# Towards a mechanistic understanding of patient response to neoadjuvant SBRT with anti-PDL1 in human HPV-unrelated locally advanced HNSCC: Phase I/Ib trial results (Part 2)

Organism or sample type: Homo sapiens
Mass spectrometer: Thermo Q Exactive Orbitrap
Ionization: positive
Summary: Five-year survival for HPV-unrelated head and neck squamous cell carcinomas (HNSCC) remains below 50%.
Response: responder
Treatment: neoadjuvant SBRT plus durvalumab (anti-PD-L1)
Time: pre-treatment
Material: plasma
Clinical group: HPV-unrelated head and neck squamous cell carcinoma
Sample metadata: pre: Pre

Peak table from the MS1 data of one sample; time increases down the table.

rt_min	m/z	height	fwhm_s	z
1.57	123.117	3.5e4	6	-
1.57	673.812	3.3e4	7	-
1.57	114.971	3.3e4	11	-
1.57	139.087	3.2e4	7	-
1.57	359.369	3.0e4	5	-
1.57	112.519	8.6e4	2	-
1.57	148.039	6.0e4	9	-
1.57	143.931	5.3e4	31	-
1.57	584.817	5.0e4	15	-
1.57	642.737	4.9e4	3	-
1.57	776.726	4.7e4	19	-
1.57	141.102	4.5e4	19	-
1.57	250.075	3.7e4	13	-
1.57	166.991	3.0e4	5	-
1.58	318.956	3.0e5	9	1
1.58	377.876	1.2e5	17	-
1.58	722.708	1.2e5	15	-
1.58	674.808	1.2e5	22	-
1.58	117.102	6.2e4	17	-
1.58	655.800	6.1e4	9	-
1.58	703.824	5.9e4	27	-
1.58	219.040	5.5e4	7	-
1.58	102.066	4.5e4	8	-
1.58	187.050	4.3e4	5	-
1.58	730.746	4.3e4	17	-
1.58	127.039	3.5e4	3	-
1.58	752.748	3.4e4	13	-
1.58	708.669	3.4e4	5	-
1.58	173.117	3.4e4	5	-
1.58	128.118	3.0e4	5	-
1.58	194.096	2.9e4	4	-
1.59	72.044	3.8e4	5	-
1.59	531.922	3.8e4	11	-
1.59	376.962	4.6e4	6	-
1.59	132.048	4.4e4	23	-
1.59	959.776	3.4e4	4	-
1.60	652.733	1.1e5	21	-
1.60	128.107	9.4e4	18	-
1.60	753.746	7.6e4	15	-
1.60	759.695	6.6e4	14	-
1.60	727.707	5.8e4	18	-
1.60	375.954	3.9e4	8	-
1.60	144.138	7.8e4	17	-
1.60	712.752	7.4e4	24	-
1.60	755.704	5.7e4	20	-
1.60	99.014	4.8e4	3	-
1.60	101.096	4.1e4	7	-
1.60	181.033	3.5e4	7	-
1.60	172.152	3.5e4	26	-
1.60	750.749	3.2e4	2	-
1.60	223.169	3.1e4	2	-
1.60	211.169	3.0e4	3	-
1.60	97.991	3.0e4	7	-
1.60	733.726	2.9e4	3	-
1.60	672.830	2.1e4	3	-
1.61	235.169	3.8e4	29	-
1.61	757.728	1.2e5	20	-
1.61	504.899	6.4e4	16	-
1.61	121.023	5.7e4	4	-
1.61	199.180	4.2e4	23	-
1.61	122.060	3.8e4	36	-
1.61	139.018	2.8e4	4	-
1.61	226.073	2.8e4	4	-
1.62	109.101	4.2e4	45	-
1.62	143.107	3.9e4	9	-
1.62	96.044	3.6e4	8	-
1.62	185.153	3.5e4	23	-
1.62	123.080	3.3e4	8	-
1.62	126.055	3.0e4	3	-
1.62	69.994	2.7e4	4	-
1.62	155.993	3.8e4	4	-
1.62	313.926	3.1e4	3	-
1.62	544.799	3.0e4	5	-
1.62	381.013	2.9e4	5	-
1.63	168.123	2.3e4	3	-
1.63	139.963	2.3e4	3	-
1.64	69.070	3.0e5	19	-
1.64	209.011	3.3e4	4	-
1.64	70.492	3.0e4	4	-
1.64	245.034	7.4e4	7	-
1.64	122.547	5.4e4	3	-
1.64	293.412	3.7e4	3	-
1.65	248.042	9.8e4	5	-
1.65	122.534	6.8e4	5	-
1.65	208.014	5.3e4	5	-
1.65	281.922	3.7e4	4	-
1.65	250.038	3.6e4	7	-
1.65	138.055	3.1e4	7	-
1.65	775.778	3.1e4	4	-
1.65	130.123	2.9e4	6	-
1.65	146.081	2.7e4	2	-
1.65	197.153	2.7e4	8	-
1.66	101.011	3.5e4	2	-
1.66	94.065	2.6e4	3	-
1.66	207.016	7.9e4	6	-
1.66	287.980	5.1e4	4	-
1.66	249.040	4.5e4	7	-
1.66	128.071	3.7e4	6	-
1.66	337.014	3.7e4	4	-
1.66	351.013	3.1e4	2	-
1.66	350.029	2.9e4	2	-
1.66	205.016	2.8e4	4	-
1.67	147.029	9.0e4	5	-
1.67	189.959	5.0e4	6	-
1.67	199.001	4.6e4	12	-
1.67	204.967	2.7e4	2	-
1.68	289.980	1.3e5	8	-
1.68	193.034	1.2e5	4	-
1.68	139.003	5.7e4	5	-
1.68	117.066	2.8e4	3	-
1.68	154.936	2.6e4	2	-
1.68	152.939	1.0e5	6	-
1.68	227.982	9.2e4	11	-
1.68	350.015	8.8e4	7	-
1.68	243.986	4.3e4	7	-
1.68	294.101	4.3e4	6	-
1.68	158.972	3.7e4	6	-
1.68	828.785	3.5e4	4	-
1.68	658.739	3.4e4	11	-
1.68	149.940	3.2e4	3	-
1.68	252.943	3.2e4	3	-
1.69	199.988	4.7e5	41	-
1.69	194.117	4.2e5	2	-
1.69	215.016	3.4e5	8	1
1.69	186.956	2.8e5	11	-
1.69	349.017	9.2e4	7	-
1.69	125.071	7.9e4	6	-
1.69	133.930	6.7e4	10	-
1.69	749.697	5.9e4	24	-
1.69	151.941	5.6e4	6	-
1.69	750.694	5.1e4	23	-
1.69	291.975	4.7e4	4	-
1.69	201.972	4.3e4	5	-
1.69	156.981	4.0e4	10	-
1.69	200.996	3.8e4	5	-
1.69	307.889	3.2e4	3	-
1.69	149.953	3.1e4	3	-
1.69	171.138	3.1e4	5	-
1.69	305.967	2.9e4	2	-
1.69	202.996	2.8e4	2	-
1.69	72.044	2.7e4	2	-
1.70	151.096	1.7e5	12	-
1.70	129.102	7.1e4	3	-
1.70	307.083	3.2e4	2	-
1.70	280.162	1.8e5	63	-
1.70	164.136	9.7e4	61	-
1.70	160.096	7.2e4	4	-
1.70	113.060	6.9e4	59	-
1.70	196.993	4.9e4	7	-
1.70	192.976	4.3e4	8	-
1.70	101.011	3.9e4	1	-
1.70	155.003	2.7e4	1	-
1.71	128.951	3.1e5	11	-
1.71	220.118	2.6e5	1	-
1.71	188.978	1.1e5	9	-
1.71	182.081	9.9e4	2	-
1.71	375.139	8.7e4	1	-
1.71	521.901	7.4e4	3	-
1.71	151.112	6.6e4	12	-
1.71	125.964	5.6e4	4	-
1.71	138.480	3.3e4	2	-
1.71	97.065	3.0e4	3	-
1.71	173.117	2.7e4	5	-
1.72	90.507	4.3e5	4	-
1.72	195.123	3.0e5	2	-
1.72	112.519	2.1e5	3	-
1.72	243.099	1.8e5	2	-
1.72	290.978	1.6e5	7	-
1.72	192.138	1.3e5	1	-
1.72	165.112	8.3e4	1	-
1.72	142.967	3.8e4	5	-
1.72	148.953	2.8e5	2	-
1.72	147.977	2.7e5	1	-
1.72	131.962	1.8e5	2	-
1.72	150.951	1.6e5	1	-
1.72	169.977	1.6e5	10	-
1.72	111.984	1.6e5	8	-
1.72	99.959	1.5e5	8	-
1.72	180.159	1.5e5	7	-
1.72	125.972	1.1e5	10	-
1.72	149.988	9.3e4	3	-
1.72	203.994	9.0e4	7	-
1.72	136.112	8.7e4	4	-
1.72	166.991	8.4e4	3	-
1.72	127.972	7.3e4	4	-
1.72	236.956	7.1e4	4	-
1.72	224.988	6.8e4	3	-
1.72	333.914	6.6e4	6	-
1.72	381.986	6.4e4	7	-
1.72	249.054	6.3e4	2	-
1.72	158.081	6.3e4	4	-
1.72	155.070	5.4e4	7	-
1.72	219.019	5.1e4	7	-
1.72	168.123	4.7e4	3	-
1.72	123.044	4.6e4	40	-
1.73	150.128	4.1e5	2	-
1.73	126.091	3.6e5	2	-
1.73	276.180	2.8e5	1	-
1.73	137.987	2.8e5	9	-
1.73	167.013	2.0e5	8	-
